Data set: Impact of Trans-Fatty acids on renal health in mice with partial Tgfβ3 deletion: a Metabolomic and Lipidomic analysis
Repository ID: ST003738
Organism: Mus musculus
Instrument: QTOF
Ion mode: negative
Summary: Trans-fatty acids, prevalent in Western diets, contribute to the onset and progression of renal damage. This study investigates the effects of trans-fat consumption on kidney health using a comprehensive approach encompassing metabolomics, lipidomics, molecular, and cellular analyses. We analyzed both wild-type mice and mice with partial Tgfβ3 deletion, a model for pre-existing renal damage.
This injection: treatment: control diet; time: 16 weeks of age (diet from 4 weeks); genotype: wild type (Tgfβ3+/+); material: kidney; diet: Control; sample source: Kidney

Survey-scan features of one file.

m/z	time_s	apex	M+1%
218.884	1013	1.1e3	-
158.983	1015	2.6e3	-
221.025	1015	1.3e3	-
270.972	1016	1.7e3	-
166.866	1016	1.5e3	-
737.491	1016	1.4e3	72
844.607	1017	1.5e3	-
1037.157	1018	2.2e3	-
932.599	1018	1.7e3	-
978.539	1018	1.3e3	-
874.135	1018	1.0e3	-
680.058	1019	3.4e3	-
755.077	1020	1.9e3	-
1024.659	1020	1.1e3	-
901.596	1021	2.3e3	-
150.962	1021	1.2e3	-
892.088	1022	1.1e3	82
897.631	1023	2.9e3	60
1009.553	1023	1.5e3	-
1024.170	1023	1.5e3	-
772.582	1023	1.3e3	-
975.572	1023	1.2e3	-
952.110	1023	1.1e3	-
770.569	1024	3.1e3	50
1038.153	1024	2.1e3	66
243.890	1024	1.3e3	-
974.568	1024	1.2e3	-
966.100	1025	2.6e3	-
744.049	1025	1.2e3	-
592.052	1025	1.1e3	-
970.100	1025	1.0e3	-
754.076	1026	3.2e3	-
980.538	1026	1.2e3	-
1029.123	1026	1.1e3	-
902.599	1026	1.0e3	-
840.608	1027	2.8e3	55
1036.156	1027	2.6e3	-
99.945	1027	1.2e3	-
170.871	1027	1.1e3	-
954.105	1027	1.1e3	-
702.543	1028	2.3e3	51
968.102	1028	1.9e3	64
1023.175	1028	1.6e3	-
221.975	1028	1.3e3	-
818.564	1028	1.1e3	-
356.029	1028	1.0e3	-
207.973	1028	1.0e3	-
816.611	1029	1.2e3	-
968.578	1029	1.2e3	-
258.916	1029	1.1e3	-
888.469	1029	1.0e3	-
1198.803	1030	1.6e3	76
224.966	1031	2.1e3	-
1070.638	1033	1.1e3	-
1084.711	1034	1.4e3	-
162.839	1034	1.3e3	-
904.617	1035	3.4e3	57
730.493	1035	1.2e3	-
327.183	1035	1.1e3	-
1069.633	1036	1.2e3	-
760.434	1037	2.2e3	40
1000.583	1037	1.3e3	-
741.510	1037	1.1e3	-
366.906	1037	1.0e3	-
729.490	1038	2.7e3	-
770.465	1038	2.2e3	58
847.653	1038	1.9e3	56
860.681	1038	1.1e3	-
161.894	1038	1.0e3	-
817.642	1039	2.9e3	57
685.563	1040	1.4e3	-
991.633	1041	1.1e3	-
806.419	1042	1.1e3	-
226.998	1042	1.0e3	-
607.040	1043	2.3e3	-
1337.868	1043	1.1e3	-
430.009	1044	1.4e3	-
960.603	1044	1.4e3	72
923.646	1045	3.6e3	-
1001.588	1045	1.6e3	40
682.057	1047	1.6e3	-
818.068	1047	1.1e3	-
854.671	1048	2.7e3	-
1022.174	1048	1.8e3	-
1026.129	1048	1.7e3	-
330.954	1048	1.7e3	-
313.079	1048	1.1e3	-
1042.121	1049	2.0e3	72
1027.127	1052	1.7e3	85
449.972	1052	1.4e3	-
355.987	1052	1.2e3	-
307.968	1052	1.0e3	-
753.476	1053	3.0e3	42
681.579	1053	1.9e3	-
596.010	1053	1.8e3	51
618.583	1053	1.3e3	-
924.648	1054	2.1e3	-
142.897	1054	1.2e3	-
255.010	1055	1.9e3	-
451.969	1055	1.3e3	-
820.591	1055	1.2e3	-
429.047	1055	1.2e3	-
654.561	1055	1.2e3	-
288.935	1056	1.1e3	-
1044.119	1056	1.1e3	-
448.977	1056	1.0e3	-
845.686	1057	2.0e3	-
465.919	1057	1.1e3	-
890.689	1058	2.8e3	63
521.992	1058	1.8e3	-
130.941	1058	1.1e3	-
684.615	1059	2.6e3	53
182.897	1059	1.0e3	-
202.929	1060	1.2e3	-
844.479	1061	2.0e3	56
956.609	1061	1.3e3	-
836.448	1061	1.2e3	-
598.008	1061	1.1e3	-
829.504	1062	2.3e3	55
129.867	1062	1.6e3	-
803.505	1062	1.5e3	-
882.619	1063	3.8e3	60
177.956	1063	1.2e3	-
713.536	1063	1.0e3	-
1040.128	1064	2.1e3	-
782.504	1065	2.6e3	-
756.508	1065	1.1e3	-
1180.791	1066	1.7e3	76
891.628	1066	1.6e3	-
837.576	1067	1.3e3	-
786.448	1068	2.5e3	56
755.506	1068	2.4e3	-
796.478	1068	2.3e3	47
1054.148	1068	1.6e3	-
150.962	1069	1.5e3	-
682.581	1069	1.2e3	-
772.540	1069	1.2e3	70
876.623	1070	2.8e3	49
680.575	1070	2.3e3	-
758.591	1070	1.7e3	63
178.992	1070	1.5e3	-
644.598	1070	1.5e3	-
753.507	1070	1.2e3	-
170.871	1070	1.0e3	-
707.594	1071	3.8e3	44
128.997	1071	1.1e3	-
168.990	1071	1.1e3	-
118.943	1071	1.1e3	-
804.373	1071	1.0e3	-
689.536	1072	1.8e3	42
777.511	1072	1.6e3	54
848.509	1072	1.3e3	68
806.369	1072	1.2e3	-
832.462	1072	1.2e3	-
177.956	1072	1.0e3	-
201.896	1073	1.3e3	-
935.392	1073	1.2e3	-
299.027	1073	1.1e3	-
838.479	1074	1.2e3	-
1052.150	1075	3.9e3	61
780.585	1075	1.9e3	-
1070.701	1075	1.5e3	48
822.433	1075	1.3e3	-
792.610	1076	2.2e3	57
911.647	1076	1.1e3	-
152.898	1077	1.1e3	-
710.630	1078	2.8e3	46
803.578	1079	2.3e3	-
146.923	1079	1.7e3	-
978.590	1080	1.3e3	-
842.671	1080	1.3e3	-
128.997	1080	1.2e3	-
222.980	1081	1.1e3	-
999.572	1081	1.0e3	-
962.605	1082	1.7e3	-
863.684	1082	1.6e3	65
821.630	1082	1.3e3	-
397.227	1082	1.2e3	-
771.638	1083	1.9e3	55
884.632	1083	1.2e3	-
977.588	1084	3.0e3	-
772.584	1084	1.8e3	-
754.575	1084	1.5e3	-
961.615	1084	1.0e3	-
967.633	1085	2.1e3	60
252.997	1085	1.7e3	-
431.978	1085	1.1e3	-
979.591	1086	1.5e3	62
976.585	1088	2.6e3	-
1041.126	1088	1.9e3	-
1027.127	1088	1.1e3	-
166.994	1088	1.0e3	-
465.920	1089	1.4e3	-
114.949	1093	1.5e3	-
224.969	1093	1.1e3	-
258.916	1095	1.4e3	-
369.012	1095	1.1e3	-
310.965	1096	2.6e3	-
872.682	1096	1.8e3	69
847.648	1096	1.4e3	-
164.895	1096	1.2e3	-
117.933	1096	1.0e3	-
776.429	1097	2.2e3	-
974.619	1097	1.9e3	53
766.400	1097	1.5e3	-
778.428	1097	1.0e3	-
777.521	1098	1.9e3	-
786.457	1098	1.3e3	-
910.643	1098	1.0e3	-
777.433	1100	1.2e3	-
224.965	1102	1.5e3	-
781.522	1103	1.2e3	-
816.416	1104	3.5e3	55
807.520	1104	2.3e3	51
698.630	1104	1.3e3	-
835.625	1104	1.0e3	-
836.473	1105	3.8e3	46
822.494	1105	1.4e3	64
683.595	1106	2.6e3	48
812.464	1106	1.9e3	-
336.875	1106	1.2e3	-
750.542	1107	1.0e3	76
755.493	1108	3.4e3	51
656.575	1108	1.3e3	-
620.599	1108	1.1e3	-
1112.172	1110	1.9e3	-
1099.186	1110	1.1e3	-
754.657	1110	1.0e3	-
1052.690	1111	1.1e3	-
456.007	1111	1.0e3	-
265.972	1113	3.1e3	-
818.068	1113	1.1e3	-
335.862	1113	1.1e3	-
522.993	1113	1.1e3	-
671.030	1114	1.2e3	-
293.987	1115	2.9e3	-
835.678	1115	1.1e3	-
608.038	1117	1.7e3	-
198.893	1118	1.0e3	-
194.924	1119	1.1e3	-
1025.585	1120	1.1e3	-
1003.603	1121	2.7e3	-
1002.598	1121	2.6e3	-
1110.174	1121	2.5e3	-
797.654	1122	1.8e3	48
355.988	1122	1.2e3	-
924.672	1122	1.0e3	-
771.483	1122	1.0e3	-
859.524	1122	1.0e3	-
709.610	1123	3.5e3	45
646.614	1123	1.8e3	-
784.513	1123	1.3e3	-
201.896	1123	1.2e3	-
684.593	1123	1.1e3	-
760.607	1123	1.1e3	-
170.987	1123	1.0e3	-
993.648	1124	2.0e3	59
774.555	1124	1.2e3	-
802.445	1125	2.7e3	46
792.416	1125	1.8e3	52
812.473	1125	1.6e3	54
988.621	1127	1.5e3	-
1004.607	1127	1.3e3	-
1113.170	1128	1.4e3	-
459.003	1129	3.6e3	-
307.969	1129	1.3e3	-
336.870	1129	1.0e3	-
1096.192	1130	1.6e3	-
142.897	1130	1.1e3	-
386.983	1131	1.4e3	-
161.894	1131	1.1e3	-
861.677	1131	1.1e3	-
860.635	1132	1.7e3	-
118.980	1132	1.0e3	-
822.604	1132	1.0e3	-
1097.193	1133	1.4e3	90
311.962	1133	1.3e3	-
681.058	1134	2.2e3	-
668.619	1134	1.6e3	-
356.029	1137	1.1e3	-
877.701	1138	3.8e3	53
533.021	1138	2.9e3	-
913.662	1138	1.8e3	52
180.917	1138	1.6e3	-
281.984	1140	1.1e3	-
350.861	1140	1.0e3	-
682.592	1142	3.3e3	53
771.481	1142	1.6e3	60
760.606	1142	1.5e3	58
776.555	1142	1.2e3	70
762.582	1142	1.1e3	-
646.614	1143	2.9e3	43
592.050	1143	1.1e3	-
774.555	1144	1.6e3	-
790.547	1144	1.4e3	-
859.524	1144	1.4e3	-
148.917	1144	1.0e3	-
336.871	1146	1.2e3	-
847.679	1147	2.9e3	-
765.624	1147	1.3e3	-
188.948	1147	1.1e3	-
1103.141	1148	1.5e3	-
769.506	1148	1.1e3	-
213.916	1150	1.1e3	-
779.540	1151	2.6e3	47
460.001	1152	2.3e3	-
534.019	1153	2.0e3	-
1111.174	1153	2.0e3	-
152.897	1153	1.1e3	-
100.952	1155	2.3e3	-
1100.147	1155	1.9e3	-
330.954	1156	2.3e3	-
117.934	1156	1.2e3	-
398.034	1156	1.1e3	-
672.027	1157	1.2e3	-
225.916	1158	1.7e3	-
1118.138	1159	1.2e3	-
129.976	1159	1.0e3	-
1101.145	1160	1.9e3	-
182.898	1160	1.3e3	-
363.927	1161	1.1e3	-
187.941	1161	1.0e3	-
299.935	1162	3.9e3	-
281.007	1163	3.9e3	-
521.992	1164	2.7e3	-
329.030	1164	2.0e3	-
1102.142	1165	2.1e3	-
329.958	1165	1.4e3	-
129.937	1165	1.3e3	-
377.948	1165	1.2e3	-
305.861	1165	1.1e3	-
98.938	1165	1.0e3	-
368.006	1166	1.1e3	-
522.991	1167	1.2e3	-
191.931	1167	1.1e3	-
301.932	1169	2.1e3	-
255.942	1169	1.6e3	-
1104.137	1169	1.3e3	-
339.988	1170	3.0e3	-
518.036	1170	1.1e3	-
871.690	1171	1.4e3	-
281.985	1171	1.3e3	-
289.906	1171	1.1e3	-
449.971	1172	1.9e3	-
413.002	1172	1.8e3	-
336.876	1172	1.2e3	-
162.933	1172	1.0e3	-
211.919	1173	1.1e3	-
597.009	1174	1.1e3	-
342.849	1174	1.1e3	-
1124.169	1178	2.9e3	-
1126.168	1178	2.8e3	74
596.009	1178	1.9e3	-
804.461	1179	3.4e3	52
790.481	1179	1.2e3	-
800.512	1179	1.0e3	-
814.489	1180	2.0e3	65
995.664	1180	1.8e3	-
1115.146	1180	1.8e3	-
794.432	1181	2.4e3	55
1117.140	1182	1.4e3	-
706.636	1183	1.4e3	-
799.670	1184	1.6e3	63
161.894	1184	1.3e3	-
996.666	1184	1.1e3	-
1004.614	1185	2.9e3	101
1116.141	1185	2.0e3	-
990.635	1185	1.5e3	79
862.699	1186	2.5e3	-
1027.602	1186	1.2e3	-
166.994	1187	1.1e3	-
148.917	1187	1.1e3	-
849.663	1188	1.4e3	55
776.571	1189	1.3e3	-
762.624	1189	1.2e3	-
711.625	1190	3.7e3	60
684.607	1190	2.8e3	-
648.630	1190	2.2e3	-
1114.149	1190	2.0e3	-
1007.621	1190	1.6e3	71
773.496	1190	1.3e3	-
791.558	1190	1.3e3	-
686.607	1190	1.2e3	-
861.541	1190	1.2e3	67
158.940	1192	1.0e3	-
130.939	1193	1.1e3	-
305.861	1195	1.1e3	-
929.684	1196	1.4e3	-
397.227	1196	1.1e3	-
336.873	1197	1.5e3	-
143.936	1197	1.0e3	-
1128.166	1198	1.3e3	-
248.882	1198	1.2e3	-
88.934	1198	1.1e3	-
1125.170	1199	3.2e3	-
746.046	1199	1.1e3	-
166.994	1199	1.1e3	-
1171.211	1201	1.6e3	-
350.861	1201	1.1e3	-
918.670	1203	2.4e3	64
